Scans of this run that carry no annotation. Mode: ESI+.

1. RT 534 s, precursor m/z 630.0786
117.0914	6
123.0425	15
181.0841	10
195.0998	7
197.0784	7
209.0783	9
253.1051	6
325.1608	9
329.1540	13
355.0698	11
389.2502	7
393.2074	8
628.3951	9
630.0761	100

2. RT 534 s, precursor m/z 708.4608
123.0415	8
137.0579	4
179.0677	4
181.0830	5
195.0999	5
197.0788	6
237.1072	4
251.1232	4
253.1017	4
255.1204	4
271.1127	3
329.1565	6
403.1947	4
708.4586	100

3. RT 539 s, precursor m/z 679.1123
117.0906	4
123.0416	7
133.0870	5
137.0560	5
175.1322	4
177.1119	4
181.0835	7
193.0852	4
197.0789	7
209.0791	4
223.0935	4
329.1591	4
676.4268	4
679.1083	100

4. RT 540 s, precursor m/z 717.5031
117.0910	76
123.0418	44
157.1217	30
175.1326	55
197.0786	36
233.1737	36
389.2505	81
447.2915	100
505.3358	56
563.3749	54
621.4161	40
664.0961	36
664.4364	30
679.4642	33

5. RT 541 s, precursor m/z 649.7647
117.0911	6
123.0411	9
133.0855	6
137.0575	4
175.1311	4
193.0829	4
195.0988	4
197.0767	4
255.1190	4
271.1142	4
329.1534	9
341.1573	4
345.1487	5
649.7577	100

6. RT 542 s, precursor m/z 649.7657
99.0802	4
115.0754	5
117.0902	7
123.0423	10
137.0577	6
181.0846	4
193.0835	5
197.0798	4
223.0933	4
329.1590	5
341.1545	5
495.2771	4
611.3606	6
649.7574	100

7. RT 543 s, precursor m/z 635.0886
87.0451	6
123.0421	7
123.0807	6
137.0569	8
193.0814	5
195.1014	6
223.0938	5
329.1551	6
447.2884	5
631.9033	5
632.1538	11
632.3958	7
632.6547	5
635.0820	100

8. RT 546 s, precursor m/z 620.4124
289.9420	6
331.9510	13
351.9591	7
393.9679	21
413.9749	14
415.9704	11
455.9862	20
457.9827	5
475.9901	19
477.9854	38
540.0018	100
541.0052	11
558.0146	30
620.4045	44

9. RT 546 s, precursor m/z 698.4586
117.0905	5
123.0417	6
123.0796	3
133.0862	4
137.0579	6
181.0835	5
183.0606	3
193.0847	3
195.0985	4
197.0804	4
251.1257	3
255.1186	3
295.1510	3
698.4508	100

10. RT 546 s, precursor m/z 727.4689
99.0802	4
117.0897	6
123.0409	9
137.0569	8
175.1316	4
179.0652	4
181.0845	6
197.0777	7
209.0759	5
253.1005	4
255.1167	7
329.1546	6
369.1818	4
727.4689	100

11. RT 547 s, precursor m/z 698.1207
87.0428	3
97.0643	2
117.0901	4
123.0405	5
133.0831	3
137.0579	3
175.1315	3
181.0825	2
197.0760	2
209.0762	3
237.1089	3
341.1539	3
397.1805	3
698.1161	100

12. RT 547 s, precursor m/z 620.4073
331.9514	9
351.9572	8
353.9559	5
393.9676	19
413.9738	15
415.9687	13
455.9844	16
457.9780	6
475.9898	21
477.9855	36
540.0016	100
541.0041	13
558.0112	27
620.4034	32

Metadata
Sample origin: Mus musculus
MS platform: maXis
Preparation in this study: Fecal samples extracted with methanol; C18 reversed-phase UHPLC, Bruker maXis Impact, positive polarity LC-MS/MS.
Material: feces
Method: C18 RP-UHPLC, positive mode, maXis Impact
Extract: methanol
Dataset: SEED Mouse Fecal
